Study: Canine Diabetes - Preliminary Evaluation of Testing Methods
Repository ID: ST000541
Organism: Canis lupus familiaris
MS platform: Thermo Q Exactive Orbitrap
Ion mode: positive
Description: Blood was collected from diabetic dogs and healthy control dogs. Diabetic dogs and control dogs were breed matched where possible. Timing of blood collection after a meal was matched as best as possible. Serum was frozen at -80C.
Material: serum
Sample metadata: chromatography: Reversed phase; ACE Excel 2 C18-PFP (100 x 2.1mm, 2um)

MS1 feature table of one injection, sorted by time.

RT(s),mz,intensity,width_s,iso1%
52,111.0803,1.9e5,18,-
52,246.1439,7.4e5,2,15
52,198.0250,2.8e5,2,-
52,151.0472,2.5e5,2,-
52,161.0916,7.4e5,3,-
52,199.0627,5.8e5,2,-
52,131.9296,2.6e5,15,-
52,221.0447,2.2e5,1,-
52,217.1540,1.1e6,2,10
52,88.0757,3.8e5,81,-
52,144.9917,1.7e5,5,-
53,278.0797,4.7e5,2,10
53,172.9562,4.2e5,13,-
53,112.0616,2.8e5,2,-
53,115.0391,2.7e5,290,-
53,86.0600,1.7e5,8,-
53,155.1063,1.7e5,17,-
53,100.0288,2.0e5,7,-
53,254.1488,1.8e5,2,-
53,181.1538,1.6e5,1,-
53,263.1454,6.8e5,1,8
53,106.0861,4.7e5,2,-
53,149.9401,2.9e5,16,-
53,200.0136,8.0e5,2,-
53,88.0392,5.0e5,5,-
53,207.1446,3.9e5,2,-
53,139.5308,3.4e5,8,-
53,202.0105,2.8e5,2,-
54,154.0583,9.4e5,2,-
54,277.1216,2.3e5,3,-
54,104.0340,2.0e5,4,-
54,98.0574,4.4e5,2,-
54,245.1348,3.5e5,2,-
54,231.1445,2.8e5,3,-
54,207.1696,4.6e5,2,-
54,130.0078,3.0e5,20,-
54,157.5364,1.5e5,3,-
54,120.0234,3.9e5,20,-
54,139.0751,1.9e5,15,-
54,126.9895,1.5e5,14,-
54,70.0125,8.4e5,6,-
54,143.0812,7.3e5,3,-
55,152.0217,3.6e5,2,-
55,90.0912,2.4e5,2,-
55,128.5210,9.1e5,2,-
55,131.0814,2.5e5,2,-
55,245.1602,1.8e5,2,-
55,143.5263,1.1e6,2,-
55,130.0861,6.4e5,3,-
55,71.0240,2.4e5,2,-
55,147.1125,2.4e5,2,-
55,86.0712,2.3e5,1,-
55,155.0340,2.2e5,2,-
55,149.0349,1.7e5,2,-
55,110.0086,1.6e5,15,-
55,206.0877,1.1e6,2,-
55,143.0561,8.4e5,2,-
55,136.5072,4.4e5,2,-
55,139.0625,3.8e5,3,-
55,89.0345,3.0e5,317,-
55,231.1332,3.0e5,2,-
55,134.5213,2.4e5,2,-
55,198.0180,2.2e5,2,-
55,119.5157,1.6e5,2,-
55,274.0913,1.6e5,3,-
55,137.5263,5.8e5,3,-
55,123.5941,5.4e5,2,-
55,184.0598,3.4e5,3,-
55,243.0030,2.8e5,2,-
55,140.0288,2.7e5,3,-
55,177.9794,1.6e5,14,-
56,299.1594,2.2e5,2,-
56,186.0870,2.7e5,2,-
56,148.0147,1.8e5,2,-
56,184.0939,1.1e6,3,8
56,323.2166,1.1e6,2,20
56,163.1095,8.2e5,2,-
56,108.5364,2.4e5,11,-
56,180.9894,1.8e5,15,-
56,162.3271,1.7e5,1,-
56,153.9556,1.5e5,11,-
56,200.9952,2.3e5,14,-
57,97.0759,2.9e5,2,-
57,279.1908,2.0e5,3,-
57,85.0284,3.9e5,78,-
57,166.0257,3.1e5,2,-
57,146.0808,2.8e5,5,-
57,210.0602,2.7e5,2,-
57,143.0313,2.4e5,5,-
57,168.0321,8.2e5,3,4
57,126.0218,3.7e5,3,-
57,100.0327,3.4e5,15,-
57,130.1085,2.6e5,2,-
57,157.0606,1.2e6,2,7
57,82.0263,2.0e5,15,-
57,190.0139,1.6e5,3,-
57,145.0349,1.6e5,15,-
57,111.0392,2.4e5,12,-
58,184.9850,5.9e5,21,-
58,197.0892,5.0e5,2,-
58,112.0756,4.5e5,3,6
58,196.0632,4.1e5,2,-
58,129.1020,2.0e5,2,-
58,70.0648,1.8e5,3,-
58,90.9766,1.6e5,11,-
58,176.1041,1.5e5,2,-
58,115.0753,4.5e5,92,9
58,132.0654,3.7e5,5,-
58,214.1292,5.6e5,2,8
58,186.9803,2.6e5,16,-
58,104.0341,1.8e5,10,-
58,173.0918,1.8e5,2,-
59,201.0614,6.3e5,2,7
59,132.1017,7.6e5,2,6
59,184.0713,4.2e5,2,-
59,190.0818,1.7e5,2,-
59,210.0427,2.3e5,2,-
59,282.1176,2.2e5,2,-
59,162.0071,2.9e5,14,-
59,118.5256,2.8e5,5,-
59,205.0014,2.3e5,5,-
59,103.0389,1.1e6,3,5
59,109.5204,4.9e5,2,-
60,156.0415,2.6e5,11,-
60,257.1599,2.0e5,2,-
60,158.9610,9.7e5,21,-
60,158.0026,4.5e5,21,-
60,150.0139,4.1e5,20,11
60,159.0761,2.3e5,2,-
60,113.0708,4.3e5,2,-
60,287.1956,2.2e5,2,-
61,134.0810,9.0e5,2,6
61,142.0472,3.1e5,3,-
61,185.0302,2.4e5,2,-
61,135.9451,2.9e5,16,-
61,176.9714,2.4e5,15,-
61,162.9972,1.7e5,20,-
61,161.9691,1.8e5,15,-
61,139.9820,7.1e5,19,-
61,215.1132,2.4e5,2,-
61,158.0447,2.4e5,3,-
62,146.5384,6.4e5,2,-
62,217.0677,6.1e5,2,8
62,212.1122,5.1e5,2,8
62,130.0861,4.6e5,3,-
62,137.5333,2.3e5,2,-
62,109.0316,2.2e5,2,-
62,116.9661,3.0e5,20,-
62,186.9557,2.6e5,20,-
62,148.0183,1.7e5,11,-
63,189.1228,9.0e5,2,8
63,173.1645,6.8e5,2,9
63,132.1017,3.0e5,2,-
63,128.0704,5.7e5,3,8
63,125.0708,3.6e5,3,-
63,128.0340,3.4e5,3,-
63,146.0444,9.3e5,3,5
63,116.5100,3.4e5,2,-
63,125.5152,1.7e5,3,-
63,143.0812,1.3e6,3,-
63,180.0685,6.1e5,3,7
63,122.0190,4.5e5,21,-
63,200.0971,2.2e5,2,22
63,157.0104,2.2e5,2,-
64,148.0601,1.0e6,3,5
64,138.5994,4.8e5,2,-
64,117.5180,4.1e5,2,-
64,106.0499,2.4e5,3,-
64,123.0258,1.7e5,2,-
64,129.0257,7.1e5,2,-
64,128.0190,4.3e5,20,-
64,226.1184,2.4e5,2,-
64,170.0419,1.5e5,3,-
64,175.0709,1.1e6,3,7
64,178.0528,3.5e5,4,-
64,295.0950,2.2e5,3,11
65,174.0868,2.4e5,3,-
65,125.0233,1.9e5,3,-
65,226.1098,2.9e5,1,-
65,126.0661,8.2e5,2,-
65,92.5222,2.4e5,15,-
65,106.9918,1.7e5,16,-
65,223.9882,2.1e5,16,-
66,298.1311,8.0e5,2,14
66,197.0527,5.0e5,2,-
66,292.1496,1.8e5,1,-
66,200.9723,1.8e5,4,-
66,249.1071,1.6e5,2,-
66,131.1175,8.7e5,2,-
66,70.0125,9.5e5,12,-
66,81.5205,1.0e6,11,-
66,202.0382,9.0e5,3,-
66,160.0423,2.2e5,3,-
66,126.9980,2.1e5,20,-
67,390.1893,3.3e5,2,-
67,100.0753,3.1e5,3,-
67,143.9585,1.9e5,20,-
67,245.1601,1.9e5,2,-
67,235.1647,3.6e5,2,-
67,218.0103,3.3e5,3,-
